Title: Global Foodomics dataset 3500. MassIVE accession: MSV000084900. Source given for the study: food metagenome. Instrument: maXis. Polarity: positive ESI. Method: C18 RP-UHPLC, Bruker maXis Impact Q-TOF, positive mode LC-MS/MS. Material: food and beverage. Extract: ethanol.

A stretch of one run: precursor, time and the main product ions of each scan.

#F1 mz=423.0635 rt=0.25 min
185.0411 18; 203.0516 44; 204.0552 3; 365.1053 100; 366.1077 14; 367.1116 3

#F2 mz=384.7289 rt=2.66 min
70.0666 29; 84.0453 30; 110.0709 91; 112.0851 25; 129.1008 20; 152.1443 15; 155.0923 19; 176.1170 16; 183.1486 20; 226.1524 19; 231.1240 100; 232.1251 14; 237.1362 15; 238.1662 18; 246.1633 43; 251.1549 29; 254.1581 22; 271.1883 21

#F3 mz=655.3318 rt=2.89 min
155.1184 3; 229.1996 4; 265.0845 14; 266.0853 2; 464.2509 6; 493.2810 14; 494.2806 4; 612.2801 2; 626.3070 3; 655.3326 100

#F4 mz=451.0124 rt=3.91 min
70.0664 17; 84.0814 23; 86.0956 13; 125.0702 22; 127.0847 19; 129.1014 100; 136.0749 13; 159.0895 28; 226.1530 21; 230.1478 9; 256.1422 29; 257.1478 8; 272.1735 9; 279.1324 36; 280.1383 7; 284.1396 40; 285.1418 9; 397.2263 8

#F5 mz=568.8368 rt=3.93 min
70.0668 7; 129.1006 18; 133.0607 9; 183.1492 5; 198.1212 6; 213.0879 12; 219.1024 9; 226.1189 33; 227.1106 7; 230.1124 100; 231.1186 13; 243.1397 7; 279.1313 6; 338.1349 5; 339.2008 16; 468.2441 27; 469.2483 14; 554.3541 5

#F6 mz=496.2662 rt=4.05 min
70.0658 20; 120.0801 49; 129.1018 14; 141.1016 52; 147.1110 15; 169.0966 46; 199.1070 39; 204.1335 39; 217.1327 58; 227.1017 100; 228.1052 14; 245.1277 27; 326.1702 43; 338.6861 14; 351.2013 47; 374.1702 17; 450.2698 18; 473.2401 12

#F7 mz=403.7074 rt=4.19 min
70.0662 17; 103.0557 4; 120.0802 100; 121.0827 12; 141.1015 17; 169.0959 18; 217.1309 25; 218.1359 4; 219.1484 46; 220.1539 8; 227.1031 4; 245.1146 41; 246.1212 4; 247.1429 29; 248.1452 5; 300.1693 8; 318.1815 9; 321.1947 4

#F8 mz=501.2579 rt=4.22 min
70.0663 17; 120.0792 15; 133.0602 15; 136.0745 19; 155.0804 35; 183.1485 25; 213.0866 33; 217.1338 17; 230.1125 100; 231.1143 14; 233.1276 20; 240.1702 9; 245.1271 17; 252.1360 11; 261.1226 16; 301.1892 9; 337.2230 34; 365.2191 13

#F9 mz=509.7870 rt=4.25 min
70.0659 9; 86.0971 12; 110.0707 7; 112.0852 13; 115.0834 14; 120.0816 9; 158.0954 16; 158.1180 52; 175.1187 13; 186.1090 15; 233.1277 8; 263.1385 10; 305.1617 21; 336.1206 8; 360.2244 100; 361.2273 19; 405.7248 13; 507.2941 80

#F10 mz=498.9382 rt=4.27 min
70.0658 8; 120.0802 100; 121.0837 12; 129.1008 27; 141.1016 12; 169.0963 18; 186.1219 13; 199.1073 14; 217.1323 35; 218.1351 7; 219.1483 45; 227.1008 27; 245.1265 9; 247.1438 20; 258.1437 8; 326.1689 11; 461.2685 9; 467.2531 9

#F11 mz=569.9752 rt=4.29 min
70.0666 8; 120.0802 100; 121.0834 11; 129.1014 32; 141.1009 10; 169.0968 25; 186.1220 13; 199.1073 17; 217.1326 38; 219.1490 75; 220.1520 13; 227.1023 38; 240.1348 10; 245.1275 14; 247.1443 31; 326.1727 19; 496.7758 23; 497.2773 11

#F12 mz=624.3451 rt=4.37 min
86.0967 8; 102.0549 4; 156.1015 4; 183.1121 17; 201.1228 59; 202.1262 7; 211.1063 7; 228.1333 9; 229.1174 23; 244.0924 9; 305.1600 4; 322.1873 11; 358.1359 4; 435.2711 8; 477.9893 4; 540.0051 10; 548.3558 6; 622.0285 100

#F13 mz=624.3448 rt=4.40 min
86.0968 5; 183.1121 9; 201.1224 30; 211.1066 3; 228.1334 4; 229.1177 10; 244.0923 5; 322.1864 5; 435.2726 3; 477.9895 4; 540.0051 10; 558.0163 4; 622.0283 100

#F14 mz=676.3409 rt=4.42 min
70.0665 7; 104.0529 9; 120.0805 11; 166.0858 9; 181.0965 7; 209.0918 5; 213.1232 9; 217.1335 12; 226.1544 22; 229.0994 9; 245.1278 8; 263.1385 100; 264.1414 18; 326.1712 7; 367.1736 7; 376.1672 18; 389.2173 8; 676.3443 7

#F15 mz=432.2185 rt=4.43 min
120.0798 100; 121.0839 7; 141.1007 17; 142.1046 4; 169.0948 26; 199.1068 17; 200.1086 5; 217.1318 9; 218.1348 5; 223.1078 10; 227.1032 22; 228.1063 5; 245.1271 14; 298.1617 9; 316.1645 6; 326.1702 10; 327.1695 5; 414.2232 4

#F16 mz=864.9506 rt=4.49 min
183.1468 7; 190.0456 8; 200.1026 7; 230.1130 100; 231.1165 10; 337.2231 26; 365.2172 15; 412.2254 7; 516.2342 7; 594.3240 22; 595.3216 11; 611.3167 8; 710.3847 7; 728.3911 10; 729.4040 8; 772.3925 7; 838.4445 13; 844.3511 7

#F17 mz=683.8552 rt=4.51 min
120.0803 65; 129.1018 17; 169.0968 17; 186.1229 14; 217.1330 34; 219.1484 100; 220.1517 15; 227.1022 31; 245.1279 20; 247.1435 73; 318.1805 17; 326.1708 31; 333.1810 14; 480.2452 16; 525.2686 19; 525.7693 13; 560.7864 19; 561.2894 14

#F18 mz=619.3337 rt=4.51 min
120.0801 72; 169.0964 16; 204.1329 12; 217.1330 35; 219.1483 100; 220.1505 14; 227.1014 36; 245.1277 19; 247.1432 59; 326.1706 30; 351.2025 23; 450.2722 12; 460.7463 18; 461.2496 11; 477.9884 14; 496.2657 12; 540.0053 38; 558.0149 13

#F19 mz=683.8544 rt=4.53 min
120.0798 66; 129.1011 20; 169.0959 15; 186.1230 19; 217.1328 32; 219.1489 100; 220.1519 14; 227.1017 32; 245.1275 21; 247.1434 68; 248.1448 12; 318.1800 14; 326.1698 33; 333.1791 13; 480.2447 15; 525.2679 15; 560.7880 15; 561.2894 11

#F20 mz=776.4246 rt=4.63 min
197.1279 12; 230.1129 25; 245.1126 100; 246.1165 14; 296.1959 15; 298.1773 7; 331.1609 16; 342.1802 10; 395.2635 11; 455.2656 12; 496.3125 8; 583.3235 42; 584.3256 14; 626.3502 10; 707.4069 11; 708.4049 7; 725.4182 20; 726.4244 7

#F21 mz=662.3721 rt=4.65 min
70.0658 6; 197.1267 7; 199.1065 6; 245.1123 100; 246.1166 13; 296.1985 7; 297.1867 9; 298.1748 22; 342.1807 10; 355.1603 7; 397.2440 28; 427.2703 6; 455.2647 17; 496.3127 21; 497.3143 8; 583.3214 18; 584.3266 9; 593.3642 7

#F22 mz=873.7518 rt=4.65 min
159.0910 18; 183.1486 69; 188.0695 90; 205.0967 61; 211.1428 42; 212.1006 22; 256.1259 15; 318.1818 17; 408.1969 13; 415.2336 100; 416.2361 27; 465.2220 13; 534.2197 17; 556.2925 13; 605.2556 24; 690.3467 16; 718.3399 68; 719.3434 27

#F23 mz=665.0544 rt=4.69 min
148.0609 6; 199.1078 5; 245.1101 28; 298.1716 8; 342.1750 6; 397.2330 5; 455.2604 7; 496.3186 11; 540.0025 5; 583.3290 10; 622.0298 100; 623.0326 11

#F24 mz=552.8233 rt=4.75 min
86.0963 26; 136.0749 94; 137.0783 8; 193.0965 100; 194.0991 11; 215.1380 11; 221.0912 32; 240.0971 10; 243.1338 11; 253.1649 8; 258.1076 17; 271.1753 11; 288.2025 21; 334.1756 8; 371.1913 17; 401.2863 22; 514.3705 18; 529.3457 9

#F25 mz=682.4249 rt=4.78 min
86.0975 42; 183.1477 29; 185.1639 100; 211.1434 34; 213.1589 52; 231.1691 88; 351.0823 23; 383.1094 22; 404.7285 24; 441.3100 26; 461.2668 38; 462.2731 33; 510.8031 63; 511.3022 67; 553.3463 19; 567.3462 35; 567.8442 33; 624.3840 22

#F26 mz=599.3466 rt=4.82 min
86.0955 12; 120.0824 18; 169.1315 19; 197.1272 56; 217.1344 26; 230.1136 55; 245.1286 18; 279.1660 14; 296.1958 31; 298.1716 15; 331.1589 18; 337.1052 20; 342.1765 12; 376.2213 45; 395.2632 12; 473.2756 100; 474.2751 23; 527.2786 14

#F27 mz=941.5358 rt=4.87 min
136.0744 28; 181.0966 18; 197.1275 10; 231.1696 13; 292.1283 62; 293.1314 10; 421.1714 53; 422.1746 12; 441.3069 21; 617.2930 11; 730.3750 17; 730.9528 18; 731.4539 14; 825.9527 15; 826.4537 15; 882.4954 13; 882.9945 13; 941.5349 100

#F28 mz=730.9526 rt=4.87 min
86.0966 11; 169.1321 100; 183.1486 10; 197.1269 71; 211.1418 17; 231.1709 25; 310.2128 18; 441.3045 13; 510.8047 25; 511.3029 11; 559.3263 30; 559.8329 15; 615.8694 28; 616.3713 19; 616.8723 10; 672.4098 22; 672.9122 20; 730.9535 39

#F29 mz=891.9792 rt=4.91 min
197.1279 23; 199.1081 21; 227.1014 74; 230.1125 46; 249.1261 23; 296.1964 46; 326.1707 46; 331.1613 43; 395.2637 32; 455.2646 24; 475.2215 89; 476.2258 22; 583.3244 83; 584.3284 28; 626.3496 41; 707.4079 34; 725.4188 100; 726.4243 35

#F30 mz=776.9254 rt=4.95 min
150.0579 19; 199.1070 52; 227.1016 100; 228.1047 15; 249.1263 22; 298.1769 44; 326.1707 65; 342.1786 21; 397.2450 67; 398.2491 15; 455.2652 26; 468.3212 12; 475.2216 81; 476.2249 23; 496.3125 70; 497.3162 18; 583.3247 68; 584.3266 22
